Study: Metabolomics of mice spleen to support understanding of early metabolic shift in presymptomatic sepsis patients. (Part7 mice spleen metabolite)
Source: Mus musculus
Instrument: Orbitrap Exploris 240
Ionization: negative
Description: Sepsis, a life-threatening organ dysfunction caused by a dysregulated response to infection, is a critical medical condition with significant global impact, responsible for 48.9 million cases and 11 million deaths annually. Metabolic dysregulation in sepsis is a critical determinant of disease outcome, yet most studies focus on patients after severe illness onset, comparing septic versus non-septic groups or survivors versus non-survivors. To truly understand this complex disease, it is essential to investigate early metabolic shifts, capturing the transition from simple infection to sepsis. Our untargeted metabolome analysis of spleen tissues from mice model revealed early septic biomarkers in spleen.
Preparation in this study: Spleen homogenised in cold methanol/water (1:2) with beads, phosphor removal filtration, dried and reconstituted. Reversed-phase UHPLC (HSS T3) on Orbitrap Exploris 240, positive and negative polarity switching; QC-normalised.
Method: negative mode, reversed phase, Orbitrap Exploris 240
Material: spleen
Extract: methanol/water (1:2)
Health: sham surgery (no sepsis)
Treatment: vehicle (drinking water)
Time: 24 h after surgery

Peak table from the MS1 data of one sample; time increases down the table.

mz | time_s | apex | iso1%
345.125 | 380 | 2.0e5 | -
265.133 | 380 | 2.0e5 | -
576.226 | 380 | 1.9e5 | -
536.309 | 380 | 1.8e5 | -
274.120 | 380 | 1.3e5 | -
546.212 | 380 | 1.2e5 | -
321.049 | 380 | 1.2e5 | -
358.084 | 380 | 1.2e5 | -
689.399 | 380 | 1.2e5 | -
352.151 | 380 | 1.1e5 | -
529.282 | 380 | 1.1e5 | -
342.123 | 380 | 1.0e5 | -
480.208 | 380 | 8.0e4 | -
333.076 | 380 | 7.1e4 | -
378.034 | 380 | 6.8e4 | -
287.114 | 380 | 6.5e4 | -
542.999 | 380 | 6.5e4 | -
465.055 | 380 | 6.2e4 | -
415.220 | 380 | 6.0e4 | -
503.309 | 380 | 5.9e4 | -
727.336 | 380 | 3.6e5 | 59
314.208 | 380 | 1.8e5 | -
560.367 | 380 | 1.2e5 | -
442.066 | 380 | 1.2e5 | -
438.073 | 380 | 6.0e4 | -
859.444 | 381 | 1.4e5 | 108
834.401 | 381 | 1.3e5 | -
362.172 | 381 | 1.2e5 | 26
359.172 | 381 | 9.2e4 | -
328.188 | 381 | 6.4e4 | -
165.019 | 382 | 3.9e5 | 11
691.817 | 382 | 2.5e5 | 73
121.029 | 382 | 1.5e5 | -
427.176 | 382 | 1.4e5 | -
454.195 | 382 | 1.0e5 | -
476.217 | 382 | 6.2e4 | -
317.126 | 382 | 4.4e5 | -
625.819 | 382 | 1.9e5 | 69
505.192 | 382 | 1.9e5 | -
493.303 | 382 | 1.1e5 | -
388.005 | 382 | 9.5e4 | -
256.955 | 382 | 8.4e4 | -
259.130 | 382 | 6.8e4 | -
257.913 | 382 | 6.6e4 | -
691.392 | 382 | 6.4e4 | -
648.301 | 383 | 3.3e5 | 68
408.063 | 383 | 3.3e5 | -
595.271 | 383 | 2.6e5 | -
398.034 | 383 | 2.4e5 | -
517.255 | 383 | 2.1e5 | -
260.104 | 383 | 2.1e5 | -
331.141 | 383 | 2.0e5 | -
402.178 | 383 | 1.8e5 | -
527.286 | 383 | 1.4e5 | -
481.278 | 383 | 1.4e5 | -
132.868 | 383 | 1.3e5 | -
544.274 | 383 | 1.2e5 | 33
528.268 | 383 | 1.1e5 | -
762.429 | 383 | 9.7e4 | -
679.822 | 383 | 9.2e4 | 85
519.248 | 383 | 9.2e4 | 33
472.058 | 383 | 8.1e4 | -
363.065 | 383 | 6.7e4 | -
389.013 | 383 | 6.6e4 | -
803.367 | 383 | 6.2e4 | 71
400.031 | 383 | 6.2e4 | -
463.220 | 383 | 6.1e4 | -
485.223 | 383 | 5.9e4 | -
772.458 | 383 | 5.8e4 | -
353.036 | 383 | 5.7e4 | -
364.188 | 384 | 3.0e5 | 24
444.197 | 384 | 2.9e5 | 16
755.367 | 384 | 2.1e5 | 91
346.180 | 384 | 1.1e5 | -
401.204 | 384 | 9.3e4 | -
478.181 | 384 | 6.9e4 | -
293.114 | 384 | 2.9e5 | -
261.088 | 384 | 2.4e5 | -
344.219 | 384 | 2.1e5 | 19
773.347 | 384 | 8.9e4 | -
473.208 | 384 | 8.1e4 | -
376.209 | 384 | 7.4e4 | -
393.199 | 384 | 7.3e4 | -
368.177 | 384 | 5.3e4 | -
304.130 | 385 | 3.5e5 | -
709.859 | 385 | 2.9e5 | 85
336.106 | 385 | 2.3e5 | -
690.347 | 385 | 2.1e5 | 35
366.011 | 385 | 2.1e5 | 14
419.042 | 385 | 2.0e5 | -
376.040 | 385 | 1.4e5 | -
409.013 | 385 | 1.3e5 | -
374.045 | 385 | 1.1e5 | -
540.261 | 385 | 8.7e4 | -
406.050 | 386 | 2.0e5 | -
396.022 | 386 | 1.6e5 | -
207.837 | 386 | 6.5e4 | -
778.459 | 386 | 1.2e5 | -
651.302 | 386 | 1.0e5 | 94
357.214 | 386 | 7.1e4 | -
